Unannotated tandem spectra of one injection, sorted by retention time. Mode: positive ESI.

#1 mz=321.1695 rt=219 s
{"mz_values": [79.0505, 123.0657, 125.0971, 159.0351, 167.1120, 169.1183, 178.0889, 184.0964, 199.1078, 203.0507, 206.0418, 212.0954, 239.0963, 241.0715, 241.1425, 242.1172, 243.1280, 257.1562, 259.1611, 265.1194, 269.1164, 293.2524, 301.1530, 303.1622, 310.6844, 319.1564, 319.1878, 321.1656],
 "intensity_values": [5, 6, 9, 5, 5, 6, 8, 5, 8, 7, 8, 6, 5, 6, 7, 5, 9, 8, 8, 8, 5, 5, 6, 7, 5, 8, 27, 100]}

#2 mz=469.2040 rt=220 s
{"mz_values": [95.0913, 99.0446, 121.0722, 125.0971, 145.0978, 153.0941, 167.0675, 179.1055, 181.1179, 203.1434, 209.0815, 217.1257, 221.1512, 249.1180, 251.1281, 256.0822, 267.1578, 279.1683, 323.1473, 365.1548, 393.2162, 431.2408, 433.2628, 449.2461, 453.2467, 466.2551, 467.2622, 469.2051],
 "intensity_values": [9, 8, 7, 9, 10, 8, 8, 13, 9, 8, 8, 8, 9, 7, 8, 9, 7, 14, 8, 7, 10, 8, 9, 9, 9, 9, 100, 74]}

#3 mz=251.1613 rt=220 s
{"mz_values": [81.0730, 97.0546, 105.0428, 107.1013, 120.0614, 120.0762, 127.0771, 127.1120, 147.0808, 147.1206, 154.0871, 165.1248, 176.0646, 183.1008, 184.0923, 187.0923, 191.1021, 200.0173, 200.0496, 208.0831, 215.1880, 219.1371, 221.0715, 230.1143, 232.1090, 233.1573, 242.0683, 251.1596],
 "intensity_values": [7, 6, 6, 7, 6, 7, 6, 5, 6, 12, 6, 8, 6, 7, 6, 6, 12, 7, 10, 7, 6, 8, 6, 11, 7, 7, 6, 100]}

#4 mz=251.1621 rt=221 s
{"mz_values": [79.0572, 106.0711, 108.0797, 137.1280, 145.1015, 149.1341, 151.1104, 153.0936, 160.0531, 163.0845, 167.1313, 169.0759, 191.1042, 193.0742, 193.0988, 193.1427, 207.1773, 209.1176, 214.0843, 221.0549, 224.1093, 226.0303, 232.1168, 234.1444, 242.1178, 244.1228, 249.0724, 251.1629],
 "intensity_values": [2, 2, 2, 2, 3, 2, 2, 4, 2, 2, 3, 2, 2, 3, 3, 2, 3, 2, 2, 3, 2, 2, 2, 2, 2, 3, 3, 100]}

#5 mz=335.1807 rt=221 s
{"mz_values": [81.0706, 110.9676, 123.0424, 125.1035, 135.1199, 175.0718, 200.1526, 206.1051, 219.1711, 226.1172, 235.1042, 236.0987, 239.1620, 241.0449, 246.0647, 273.1512, 274.1531, 275.1143, 277.1434, 282.1829, 297.2303, 299.1755, 302.1783, 326.6878, 333.1057, 333.1683, 333.2066, 335.1831],
 "intensity_values": [2, 2, 2, 2, 2, 2, 2, 2, 2, 3, 3, 3, 2, 2, 2, 3, 2, 2, 3, 2, 2, 3, 2, 3, 4, 13, 9, 100]}

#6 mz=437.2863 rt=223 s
{"mz_values": [99.0492, 121.0982, 129.0565, 135.0790, 139.0799, 157.0883, 159.1115, 167.0684, 167.1071, 177.0885, 189.1150, 207.1383, 209.0804, 211.1373, 228.1418, 293.1195, 337.1730, 339.1804, 377.1936, 377.2253, 393.2269, 399.2307, 403.2577, 417.2279, 417.2608, 419.2738, 435.2332, 437.2876],
 "intensity_values": [3, 4, 4, 4, 6, 5, 4, 4, 5, 3, 4, 4, 4, 3, 4, 3, 3, 5, 4, 4, 3, 5, 3, 3, 5, 5, 100, 91]}

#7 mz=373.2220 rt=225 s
{"mz_values": [99.0462, 107.0839, 109.0658, 111.0817, 121.0993, 125.0950, 127.1108, 137.0936, 143.1048, 151.0743, 153.0947, 157.0878, 165.1257, 167.1036, 169.1199, 209.1170, 213.1208, 219.1411, 227.1636, 295.1957, 337.2023, 339.2159, 353.2328, 355.2012, 357.2136, 371.1147, 371.1618, 373.2188],
 "intensity_values": [10, 10, 13, 24, 11, 20, 15, 20, 17, 10, 10, 13, 11, 10, 15, 21, 14, 11, 10, 14, 16, 12, 11, 15, 12, 10, 14, 100]}

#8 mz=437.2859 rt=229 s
{"mz_values": [123.0436, 123.0778, 127.0763, 133.0860, 167.1015, 173.1238, 189.1264, 193.1178, 195.1130, 209.0803, 212.1060, 217.1366, 275.1500, 293.1410, 307.1846, 321.1674, 349.2101, 377.2168, 378.2276, 403.2785, 417.2520, 419.2449, 419.2778, 420.2728, 421.2159, 435.2351, 435.2683, 437.2864],
 "intensity_values": [3, 4, 2, 3, 2, 2, 3, 3, 2, 3, 2, 4, 2, 3, 3, 5, 2, 4, 4, 4, 6, 6, 6, 3, 4, 59, 36, 100]}

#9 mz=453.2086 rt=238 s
{"mz_values": [101.0647, 133.0986, 143.1062, 161.0971, 163.1173, 165.0915, 167.1106, 198.0901, 209.0782, 225.1061, 226.1324, 249.0959, 251.1167, 265.1425, 293.1303, 293.1783, 309.1683, 335.1838, 351.2170, 375.2140, 421.2884, 432.2464, 433.2618, 435.2351, 450.2553, 450.2941, 451.2650, 453.2124],
 "intensity_values": [3, 8, 5, 4, 3, 6, 4, 4, 3, 5, 5, 4, 6, 5, 7, 4, 14, 6, 4, 4, 4, 4, 16, 4, 6, 5, 100, 93]}

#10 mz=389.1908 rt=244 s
{"mz_values": [125.0692, 133.1042, 145.1032, 153.0905, 155.1040, 175.1096, 177.1229, 181.0906, 183.1410, 185.1263, 196.0664, 217.1411, 221.1179, 229.1453, 232.1388, 260.0878, 261.1165, 290.1555, 298.1985, 318.2126, 328.6655, 373.2042, 373.2397, 387.1735, 387.2144, 387.2444, 387.2846, 389.1951],
 "intensity_values": [5, 4, 6, 7, 7, 4, 5, 6, 7, 4, 4, 5, 5, 7, 5, 5, 4, 4, 5, 8, 4, 8, 5, 10, 5, 14, 5, 100]}

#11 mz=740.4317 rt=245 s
{"mz_values": [83.0530, 131.0680, 135.1194, 149.0963, 153.0594, 163.0713, 165.0544, 167.0693, 184.0747, 200.1445, 211.1180, 231.1030, 247.0862, 278.0947, 305.2162, 307.1484, 325.2035, 350.1662, 391.2129, 399.1621, 409.1939, 497.2416, 517.7366, 622.3350, 737.4267, 738.3948, 738.4470, 740.4377],
 "intensity_values": [11, 9, 9, 11, 10, 9, 9, 9, 100, 9, 9, 16, 10, 15, 9, 11, 12, 10, 9, 9, 9, 9, 9, 10, 10, 12, 18, 63]}

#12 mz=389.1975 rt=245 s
{"mz_values": [94.0732, 125.0959, 135.0775, 142.0868, 157.1190, 159.0975, 165.0937, 171.1067, 179.1087, 185.0798, 195.1390, 198.1151, 229.1398, 233.1218, 289.1808, 291.1307, 301.1835, 311.1534, 327.1239, 329.1730, 333.2482, 352.2529, 353.2351, 370.2549, 371.2392, 387.1366, 387.1789, 387.2291],
 "intensity_values": [39, 45, 39, 26, 25, 28, 25, 27, 27, 25, 24, 27, 36, 24, 28, 31, 29, 27, 30, 28, 25, 36, 26, 27, 32, 34, 100, 54]}

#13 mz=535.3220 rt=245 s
{"mz_values": [99.0441, 125.0951, 181.0446, 183.1053, 205.0857, 220.1007, 227.1637, 233.1122, 291.1646, 309.1602, 310.1779, 333.2057, 349.1579, 363.2361, 377.2321, 391.2413, 393.2007, 421.2333, 465.2803, 479.2845, 497.2823, 515.2593, 517.3019, 518.3188, 519.3338, 533.2307, 533.3045, 535.3234],
 "intensity_values": [6, 12, 3, 7, 3, 3, 5, 4, 4, 3, 3, 4, 3, 4, 4, 5, 4, 3, 3, 3, 4, 4, 8, 4, 5, 5, 47, 100]}

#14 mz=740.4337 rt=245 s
{"mz_values": [124.9989, 184.0729, 185.0716, 191.0704, 209.0900, 219.1898, 225.1340, 226.0789, 309.1784, 341.1387, 343.1533, 351.2221, 361.2022, 367.2095, 369.2132, 371.2043, 375.1778, 377.1928, 389.2089, 390.1775, 409.2157, 720.4004, 737.3924, 737.4290, 737.4642, 738.3779, 738.4409, 740.4386],
 "intensity_values": [8, 100, 6, 6, 5, 4, 5, 5, 6, 4, 4, 4, 5, 5, 4, 5, 4, 5, 8, 5, 8, 5, 9, 7, 5, 4, 11, 47]}

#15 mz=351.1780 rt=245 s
{"mz_values": [147.1184, 149.1016, 167.1057, 172.0135, 185.0970, 191.1045, 199.0805, 207.0956, 209.1689, 211.1335, 215.1458, 265.1492, 269.1615, 271.0742, 289.1779, 291.1974, 295.2260, 311.1898, 315.1934, 329.0939, 333.2007, 335.1677, 335.2321, 336.2012, 348.0112, 348.6726, 349.1957, 351.1780],
 "intensity_values": [12, 11, 9, 10, 10, 11, 10, 16, 11, 12, 9, 11, 12, 13, 12, 18, 12, 11, 12, 9, 9, 9, 12, 11, 9, 13, 50, 100]}

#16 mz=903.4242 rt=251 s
{"mz_values": [209.0472, 227.0574, 227.1302, 245.0693, 246.0741, 263.0799, 301.0976, 319.1075, 455.2209, 456.2238, 471.1903, 472.1940, 473.1925, 475.2534, 903.4233],
 "intensity_values": [3, 4, 3, 11, 4, 15, 12, 9, 5, 2, 100, 24, 9, 2, 11]}

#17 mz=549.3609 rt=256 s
{"mz_values": [135.0768, 163.0740, 184.0757, 194.1234, 196.0800, 209.1218, 225.1109, 235.1309, 247.1325, 267.1527, 291.1185, 291.1974, 307.1516, 347.1801, 349.2123, 391.2205, 493.2780, 512.3342, 517.3154, 532.2979, 533.3105, 534.3267, 546.2986, 546.3419, 547.2635, 547.3090, 547.3632, 549.3613],
 "intensity_values": [4, 2, 10, 2, 2, 2, 3, 3, 2, 3, 3, 2, 2, 3, 2, 2, 2, 2, 4, 5, 3, 2, 5, 2, 8, 11, 10, 100]}

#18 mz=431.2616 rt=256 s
{"mz_values": [83.0827, 125.0580, 133.0658, 151.1140, 153.0901, 227.1233, 231.1221, 232.1705, 241.0805, 245.1318, 249.0781, 249.1188, 288.1608, 308.1523, 373.2419, 377.2258, 393.2678, 394.2691, 395.2466, 396.2817, 397.2236, 411.1637, 411.2789, 411.3266, 413.2199, 415.2382, 429.2760, 431.2587],
 "intensity_values": [6, 6, 5, 6, 5, 11, 5, 5, 4, 4, 4, 5, 4, 5, 4, 4, 6, 4, 6, 5, 8, 5, 4, 5, 5, 8, 5, 100]}

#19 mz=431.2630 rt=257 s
{"mz_values": [91.0538, 93.0678, 119.0851, 125.0960, 145.1033, 159.1012, 163.0753, 167.0707, 175.1116, 191.0995, 193.1199, 227.1256, 245.1411, 321.2377, 333.2027, 371.2246, 375.2262, 377.2722, 388.2946, 395.2786, 397.2484, 398.2200, 411.2588, 415.2452, 417.2641, 429.2260, 429.2607, 431.2617],
 "intensity_values": [4, 4, 3, 5, 4, 4, 3, 3, 4, 4, 4, 8, 3, 3, 4, 4, 4, 8, 3, 8, 4, 4, 3, 8, 3, 8, 5, 100]}

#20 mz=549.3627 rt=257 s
{"mz_values": [125.0965, 133.0998, 143.1049, 184.0729, 191.1030, 205.0829, 221.1514, 227.1278, 265.1430, 271.1344, 275.1322, 279.1559, 283.1420, 305.1432, 309.1682, 321.1638, 325.1649, 327.1947, 335.1416, 435.2338, 447.2759, 491.2615, 531.2952, 533.3195, 535.3383, 547.2922, 547.3544, 549.3622],
 "intensity_values": [4, 5, 4, 8, 5, 4, 3, 5, 5, 3, 3, 4, 4, 4, 3, 4, 4, 3, 4, 4, 4, 4, 3, 4, 5, 25, 19, 100]}

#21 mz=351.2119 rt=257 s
{"mz_values": [99.0815, 151.0394, 163.1121, 167.0720, 173.0998, 175.1533, 181.0965, 185.0800, 186.1446, 211.1331, 226.1160, 234.0945, 237.0839, 242.1998, 243.1481, 251.0660, 251.1217, 259.2036, 265.1101, 276.1512, 282.1185, 282.1627, 313.1756, 316.2297, 333.1974, 349.1979, 349.2301, 351.2130],
 "intensity_values": [4, 4, 7, 6, 5, 4, 5, 4, 5, 6, 5, 5, 5, 5, 6, 4, 7, 4, 5, 10, 6, 4, 5, 5, 6, 39, 17, 100]}

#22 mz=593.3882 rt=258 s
{"mz_values": [139.1130, 181.0827, 182.0636, 227.1252, 227.1579, 231.1304, 252.1540, 293.1362, 335.1837, 351.2164, 393.2233, 401.2160, 401.2380, 403.2307, 417.2263, 435.2398, 437.2531, 535.2869, 537.3393, 541.3004, 555.3124, 556.3677, 575.3261, 590.2950, 590.3391, 590.3991, 591.3162, 593.3841],
 "intensity_values": [4, 6, 4, 6, 4, 4, 4, 4, 5, 5, 4, 5, 5, 4, 6, 5, 5, 7, 7, 5, 9, 4, 9, 4, 7, 5, 29, 100]}

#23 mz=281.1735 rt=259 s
{"mz_values": [108.0775, 121.0669, 135.0819, 143.1067, 151.0741, 159.1178, 164.1824, 165.0913, 167.0666, 169.0562, 182.1295, 206.0832, 216.1092, 217.1166, 220.1413, 235.1119, 235.1619, 247.1726, 248.1151, 251.1306, 260.1197, 263.1530, 264.2050, 265.1185, 265.1457, 269.0941, 279.1579, 281.1762],
 "intensity_values": [8, 7, 10, 11, 8, 11, 11, 10, 10, 8, 8, 9, 8, 10, 10, 9, 7, 11, 9, 12, 8, 10, 12, 7, 9, 8, 9, 100]}

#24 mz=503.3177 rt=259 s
{"mz_values": [109.0630, 133.0957, 135.0796, 139.1117, 141.0950, 147.0797, 171.0988, 183.1035, 203.1316, 205.1238, 239.1303, 245.1382, 299.1488, 303.1276, 305.1290, 333.1767, 357.2086, 361.1258, 389.2561, 425.2972, 448.3028, 465.2869, 485.3144, 486.2596, 487.2564, 500.2654, 501.2837, 503.3179],
 "intensity_values": [5, 6, 5, 4, 7, 4, 5, 7, 5, 7, 5, 6, 5, 4, 5, 6, 6, 5, 4, 5, 4, 4, 5, 5, 4, 4, 18, 100]}

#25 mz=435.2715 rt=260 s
{"mz_values": [93.0703, 95.0851, 125.0262, 125.0929, 166.0958, 174.1066, 189.1140, 199.0731, 209.1147, 213.1057, 226.0812, 227.1272, 239.1226, 241.1152, 245.1441, 277.1396, 293.1771, 314.2141, 357.6685, 389.2307, 399.2405, 415.2640, 417.2615, 418.2690, 419.2791, 433.2169, 433.2536, 435.2735],
 "intensity_values": [2, 1, 1, 1, 1, 2, 2, 2, 2, 2, 2, 2, 1, 1, 2, 3, 2, 1, 1, 1, 2, 2, 3, 2, 1, 11, 31, 100]}

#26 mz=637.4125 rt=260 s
{"mz_values": [123.0813, 179.1054, 215.1416, 223.1291, 227.1294, 249.1508, 251.1248, 251.1768, 268.1519, 271.1179, 303.1531, 309.1697, 337.1628, 351.2032, 351.2291, 367.1790, 377.1850, 379.2110, 391.2074, 430.2146, 433.2583, 535.2960, 577.3261, 634.3148, 634.3627, 635.2901, 635.3705, 637.4072],
 "intensity_values": [7, 6, 5, 9, 6, 8, 5, 6, 6, 6, 7, 8, 8, 7, 7, 6, 6, 5, 6, 5, 5, 6, 5, 8, 21, 11, 56, 100]}

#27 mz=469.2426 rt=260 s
{"mz_values": [85.0631, 97.1027, 99.0431, 101.0597, 109.0625, 125.0585, 125.0973, 131.0797, 151.1131, 165.0897, 183.0982, 189.1140, 205.1215, 221.1585, 223.1328, 227.1264, 245.1364, 317.1252, 431.2771, 439.2100, 449.2137, 451.3315, 453.2914, 453.3368, 466.2581, 467.2256, 467.2652, 469.2434],
 "intensity_values": [7, 11, 8, 7, 18, 9, 15, 7, 7, 8, 10, 14, 10, 7, 7, 9, 7, 7, 12, 9, 9, 12, 7, 9, 16, 34, 26, 100]}

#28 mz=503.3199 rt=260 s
{"mz_values": [121.0984, 143.1071, 147.1167, 149.0952, 151.1104, 159.1193, 167.1011, 189.1317, 233.1567, 235.1674, 245.1409, 249.1103, 255.0932, 299.1530, 317.1577, 327.1905, 389.1955, 427.2207, 467.2616, 469.2758, 469.3339, 470.3340, 483.2525, 487.2753, 501.2409, 501.2875, 501.3226, 503.3159],
 "intensity_values": [5, 6, 8, 10, 8, 6, 8, 8, 7, 5, 7, 6, 5, 7, 6, 5, 6, 6, 6, 8, 9, 6, 5, 5, 8, 14, 9, 100]}

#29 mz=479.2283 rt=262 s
{"mz_values": [100.0880, 125.0929, 127.1123, 135.1154, 145.1005, 147.1092, 165.1280, 179.0995, 189.0933, 195.1017, 247.1414, 265.1393, 291.1508, 293.1621, 305.1723, 307.1613, 319.1885, 320.2227, 344.1551, 379.1872, 419.2207, 423.2840, 433.2599, 459.2852, 461.2896, 477.2066, 477.2857, 479.2276],
 "intensity_values": [8, 9, 10, 9, 8, 11, 9, 8, 8, 8, 8, 11, 10, 8, 8, 8, 8, 9, 7, 8, 8, 8, 9, 12, 11, 8, 68, 100]}

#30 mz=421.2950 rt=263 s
{"mz_values": [83.0826, 107.0867, 111.0819, 123.0796, 125.0977, 133.1003, 137.0922, 143.0909, 143.1075, 149.0954, 153.0899, 189.0853, 213.1265, 229.1238, 238.1064, 242.1217, 361.1938, 361.2787, 375.2445, 385.2677, 401.2249, 403.2410, 403.2831, 405.2303, 416.1265, 419.2040, 419.2412, 421.2896],
 "intensity_values": [9, 5, 5, 10, 8, 11, 9, 5, 6, 6, 8, 7, 5, 5, 5, 5, 6, 5, 9, 6, 5, 7, 9, 5, 7, 29, 100, 67]}

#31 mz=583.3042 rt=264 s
{"mz_values": [125.0826, 139.0830, 153.0886, 159.0777, 159.1022, 163.1100, 165.0866, 197.1131, 243.1046, 247.0781, 270.1547, 283.1617, 295.2197, 323.1751, 340.1693, 342.9567, 365.1982, 371.2173, 379.2415, 383.1687, 425.1864, 523.3222, 563.3563, 580.3567, 581.2522, 581.2984, 581.3636, 583.3071],
 "intensity_values": [13, 11, 19, 18, 15, 12, 14, 14, 12, 11, 11, 12, 16, 15, 15, 12, 13, 12, 12, 12, 14, 13, 25, 74, 32, 32, 100, 86]}

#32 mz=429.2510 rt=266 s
{"mz_values": [85.0631, 95.0508, 97.1029, 123.0852, 133.0647, 139.0757, 139.1108, 155.1053, 163.1128, 189.1269, 217.1456, 227.1269, 240.1547, 273.2152, 324.1884, 335.1948, 377.2803, 384.0600, 395.2450, 395.2778, 396.2902, 399.1417, 409.2534, 413.2463, 413.2747, 427.2299, 427.2721, 429.2457],
 "intensity_values": [18, 13, 17, 23, 13, 27, 13, 13, 17, 15, 12, 22, 14, 13, 13, 12, 20, 13, 13, 17, 15, 12, 12, 25, 19, 26, 14, 100]}

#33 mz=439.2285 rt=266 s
{"mz_values": [133.0992, 139.1110, 143.1079, 151.1132, 161.0584, 171.2149, 181.1216, 183.1006, 209.1258, 211.0925, 217.1560, 222.1554, 227.1240, 251.1279, 264.1574, 268.1645, 285.0205, 294.1155, 378.2251, 389.2339, 419.2541, 421.2250, 421.2567, 436.2761, 437.2194, 437.2553, 437.2785, 439.2317],
 "intensity_values": [3, 5, 6, 6, 4, 3, 3, 4, 3, 5, 4, 3, 6, 3, 4, 3, 4, 7, 3, 3, 4, 3, 5, 12, 6, 11, 12, 100]}

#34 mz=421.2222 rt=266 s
{"mz_values": [99.0452, 109.0961, 141.0910, 143.1253, 145.0931, 177.0735, 182.0809, 189.1231, 203.1479, 205.0798, 211.0976, 231.0525, 233.1170, 245.1423, 253.1856, 277.1396, 309.1674, 317.1071, 361.2346, 385.2667, 387.2547, 401.2517, 403.2431, 417.1823, 419.1507, 419.2420, 419.2832, 421.2197],
 "intensity_values": [7, 6, 7, 5, 5, 7, 6, 5, 5, 5, 9, 7, 20, 7, 6, 6, 5, 7, 7, 5, 5, 5, 7, 5, 6, 82, 47, 100]}

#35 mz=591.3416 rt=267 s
{"mz_values": [83.0482, 125.0921, 141.0839, 143.1050, 149.0922, 189.1119, 215.1237, 227.1277, 227.1672, 245.1468, 251.1707, 265.1460, 335.1947, 369.2220, 379.2066, 385.2148, 387.2281, 399.2156, 403.2158, 461.6860, 537.3315, 553.3335, 555.3361, 571.3411, 573.3273, 588.3253, 589.2944, 589.3430],
 "intensity_values": [18, 31, 18, 30, 16, 30, 19, 36, 30, 19, 23, 19, 19, 26, 30, 21, 21, 20, 20, 19, 20, 31, 41, 23, 31, 27, 100, 57]}

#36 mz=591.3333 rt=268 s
{"mz_values": [85.0689, 125.0959, 127.0759, 151.0761, 167.1044, 191.1038, 227.1270, 231.1251, 245.1376, 361.1810, 369.2152, 369.2421, 377.2044, 380.2104, 387.2529, 403.2333, 415.2323, 431.2356, 537.3339, 555.3141, 556.3238, 573.3380, 573.3577, 574.3392, 575.3453, 588.3262, 589.2941, 589.3251],
 "intensity_values": [28, 61, 23, 30, 23, 22, 46, 22, 70, 24, 26, 39, 24, 21, 61, 62, 24, 25, 24, 63, 34, 26, 27, 36, 23, 32, 87, 100]}

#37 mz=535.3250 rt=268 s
{"mz_values": [99.0461, 137.0706, 163.1098, 203.1062, 227.1269, 267.1619, 309.1726, 333.1667, 335.1844, 345.1908, 369.2325, 373.1855, 377.2341, 387.2379, 388.2411, 393.2201, 401.2167, 419.2464, 420.2498, 469.2993, 478.2885, 497.2662, 515.2951, 516.2953, 517.3091, 520.3384, 533.3071, 535.3234],
 "intensity_values": [6, 6, 5, 6, 8, 5, 6, 6, 13, 6, 10, 5, 6, 9, 6, 6, 8, 10, 10, 5, 9, 5, 18, 12, 7, 6, 100, 91]}

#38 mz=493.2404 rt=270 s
{"mz_values": [93.0685, 123.0761, 125.0592, 125.0933, 127.0732, 143.1014, 149.0954, 165.1241, 189.1100, 205.1253, 209.1526, 211.1296, 223.1371, 249.1102, 249.1827, 305.1299, 319.1872, 395.2617, 441.3077, 459.3035, 473.3575, 475.2701, 475.3045, 477.3230, 490.2996, 491.2989, 491.3779, 493.2397],
 "intensity_values": [5, 4, 6, 5, 5, 4, 6, 4, 5, 5, 8, 4, 7, 12, 5, 5, 5, 5, 6, 6, 4, 4, 9, 9, 4, 27, 6, 100]}

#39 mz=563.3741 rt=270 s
{"mz_values": [105.0668, 111.0440, 125.0952, 149.0971, 185.1001, 207.1480, 221.1657, 227.1274, 233.1134, 335.1825, 337.2392, 373.2110, 404.2463, 419.2469, 441.2276, 447.2706, 507.3290, 525.2828, 527.3619, 529.3929, 543.2898, 543.3291, 543.3761, 545.3076, 546.3387, 560.2937, 561.3370, 563.3696],
 "intensity_values": [2, 2, 5, 2, 2, 2, 2, 3, 2, 3, 2, 2, 2, 2, 2, 4, 2, 3, 2, 2, 2, 4, 2, 6, 2, 3, 32, 100]}

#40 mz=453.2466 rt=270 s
{"mz_values": [95.0476, 95.0810, 99.0331, 109.0647, 122.1042, 125.0924, 135.1178, 143.1074, 147.0786, 163.1098, 191.1524, 199.1108, 209.1147, 210.1163, 215.0652, 215.1475, 227.1292, 273.1851, 288.1027, 289.1774, 415.3047, 419.2531, 433.2559, 435.2644, 435.3248, 450.2890, 451.2686, 453.2468],
 "intensity_values": [5, 7, 5, 8, 5, 9, 13, 8, 5, 11, 7, 8, 12, 5, 6, 6, 8, 6, 6, 6, 6, 8, 17, 10, 6, 9, 85, 100]}

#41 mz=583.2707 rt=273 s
{"mz_values": [103.0715, 117.0927, 123.0438, 125.0968, 151.1134, 161.1296, 175.0731, 175.1073, 175.1320, 176.1352, 181.1159, 183.0645, 245.0704, 249.1453, 267.1553, 281.1276, 295.1982, 305.1534, 365.2365, 409.1871, 423.2708, 437.2213, 564.3660, 580.3504, 580.4014, 581.2828, 581.3606, 583.2717],
 "intensity_values": [12, 31, 11, 10, 18, 11, 16, 10, 20, 13, 12, 12, 14, 13, 11, 13, 11, 12, 13, 11, 14, 14, 12, 68, 14, 26, 59, 100]}

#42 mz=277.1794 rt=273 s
{"mz_values": [99.0830, 109.0985, 121.0641, 123.1141, 125.0947, 130.0600, 135.0825, 143.0546, 149.0964, 183.1134, 188.0597, 190.9622, 191.0981, 192.1403, 204.1438, 204.9970, 207.1378, 211.1208, 217.0714, 218.1246, 231.1001, 243.2133, 247.0798, 249.1365, 259.0980, 261.0782, 275.1838, 277.1784],
 "intensity_values": [5, 7, 4, 4, 5, 5, 4, 5, 5, 4, 3, 4, 5, 4, 6, 5, 4, 6, 5, 6, 4, 4, 4, 3, 5, 4, 9, 100]}

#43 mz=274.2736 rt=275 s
{"mz_values": [95.0853, 99.0464, 124.1209, 125.0938, 127.1115, 128.1153, 129.0553, 137.1356, 151.0940, 153.0692, 161.0995, 165.0600, 165.1264, 169.1045, 175.0975, 186.0725, 192.0915, 202.0497, 210.0510, 217.1395, 226.1057, 229.0703, 237.1435, 243.1161, 251.1435, 253.0874, 259.1219, 274.2751],
 "intensity_values": [3, 7, 5, 4, 3, 3, 4, 3, 4, 4, 3, 4, 4, 3, 4, 4, 5, 5, 5, 4, 3, 4, 3, 5, 7, 4, 4, 100]}

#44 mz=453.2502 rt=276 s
{"mz_values": [101.0619, 111.0781, 123.0810, 149.1291, 166.0693, 169.1024, 171.0837, 189.1166, 201.1251, 221.1580, 227.1302, 245.1409, 247.1345, 247.1674, 251.1561, 277.1770, 301.2049, 341.1940, 351.1610, 356.0771, 391.2482, 392.2086, 399.2102, 415.3174, 433.2399, 437.2467, 451.2651, 453.2474],
 "intensity_values": [8, 13, 8, 8, 7, 8, 7, 7, 8, 7, 18, 8, 8, 14, 7, 7, 7, 9, 7, 7, 8, 7, 7, 8, 7, 9, 72, 100]}

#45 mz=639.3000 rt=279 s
{"mz_values": [147.0746, 149.0975, 171.0686, 189.1091, 211.0935, 223.1363, 227.1268, 249.1123, 250.1870, 263.1613, 349.1643, 389.1813, 393.1880, 433.1382, 437.2164, 451.1972, 453.2431, 549.3532, 567.3542, 580.3943, 621.3930, 623.3308, 635.3358, 635.4037, 636.3781, 637.3130, 637.3978, 639.2972],
 "intensity_values": [5, 9, 5, 6, 11, 10, 9, 6, 7, 5, 6, 6, 6, 7, 10, 8, 5, 7, 5, 5, 6, 6, 6, 8, 30, 22, 31, 100]}

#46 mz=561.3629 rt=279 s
{"mz_values": [125.0939, 151.1097, 161.0971, 175.1081, 209.1324, 227.1329, 228.1286, 277.1819, 297.1636, 321.1807, 355.2167, 363.2198, 371.2115, 397.2237, 409.2607, 447.2672, 489.2933, 505.3033, 523.2930, 523.3574, 524.3771, 525.3143, 541.2777, 541.3117, 542.3022, 543.2913, 559.3193, 559.3989],
 "intensity_values": [23, 18, 22, 21, 21, 21, 19, 18, 19, 19, 25, 18, 30, 17, 18, 22, 19, 19, 22, 20, 18, 21, 21, 34, 27, 20, 100, 18]}

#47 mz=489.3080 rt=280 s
{"mz_values": [97.0626, 125.0949, 147.1152, 149.0981, 155.0707, 163.1093, 183.1033, 217.1388, 227.1320, 245.9483, 287.1604, 307.1918, 312.2176, 326.1772, 342.1503, 345.2015, 352.6760, 389.2256, 405.2654, 417.2613, 436.2223, 468.2947, 469.3232, 471.2580, 473.3154, 474.2667, 487.2151, 487.2744],
 "intensity_values": [43, 40, 52, 43, 44, 45, 49, 39, 45, 38, 42, 36, 34, 37, 38, 37, 54, 40, 49, 40, 35, 35, 50, 73, 34, 37, 34, 100]}

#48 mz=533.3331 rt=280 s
{"mz_values": [83.0832, 125.0949, 143.1069, 157.0887, 171.1036, 175.0954, 184.0744, 189.1109, 213.1144, 217.1431, 227.1272, 249.1448, 355.2126, 359.2470, 369.2243, 373.2214, 377.2061, 387.2387, 393.2238, 397.2307, 477.3223, 497.3180, 515.3293, 516.3167, 518.3301, 519.3240, 530.2741, 531.2870],
 "intensity_values": [26, 53, 22, 20, 31, 28, 92, 39, 24, 44, 28, 26, 38, 41, 20, 100, 20, 96, 20, 24, 22, 25, 89, 30, 88, 23, 21, 91]}

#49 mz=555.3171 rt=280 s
{"mz_values": [85.0661, 125.0991, 143.1042, 147.0768, 155.1032, 185.1250, 213.1125, 227.1290, 227.1654, 245.1410, 291.1913, 295.2234, 321.1918, 335.2227, 345.1887, 365.1964, 369.2653, 381.2313, 395.2038, 409.2268, 519.3381, 521.3480, 539.3142, 539.3502, 552.3156, 553.2809, 553.3227, 555.3149],
 "intensity_values": [8, 11, 5, 8, 6, 5, 5, 11, 9, 12, 5, 5, 6, 5, 5, 5, 7, 5, 8, 8, 8, 6, 7, 11, 9, 10, 9, 100]}

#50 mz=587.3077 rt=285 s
{"mz_values": [123.0767, 139.0697, 141.0878, 143.1076, 157.0844, 189.1124, 209.1471, 213.1117, 227.1278, 227.1642, 228.1319, 243.1255, 245.1390, 291.1949, 383.2078, 399.2031, 401.2233, 413.2190, 415.2276, 417.2136, 553.3361, 567.3045, 569.2989, 570.3152, 571.2990, 573.3644, 584.3592, 585.3503],
 "intensity_values": [20, 14, 14, 13, 14, 13, 12, 17, 78, 20, 25, 16, 21, 16, 43, 43, 16, 27, 26, 13, 18, 17, 100, 15, 13, 14, 20, 46]}

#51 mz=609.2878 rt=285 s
{"mz_values": [123.0767, 127.0764, 189.1115, 193.1119, 209.0813, 211.0948, 213.1132, 227.1310, 229.1291, 245.0671, 265.1481, 284.1408, 353.2782, 388.2391, 401.2301, 415.2406, 421.1893, 423.1970, 437.2024, 446.2393, 461.2498, 539.2811, 591.3528, 606.2932, 606.3638, 606.4012, 607.3384, 609.2905],
 "intensity_values": [3, 5, 4, 3, 4, 5, 3, 7, 3, 4, 3, 3, 4, 4, 4, 4, 6, 4, 3, 3, 4, 5, 3, 3, 6, 5, 22, 100]}
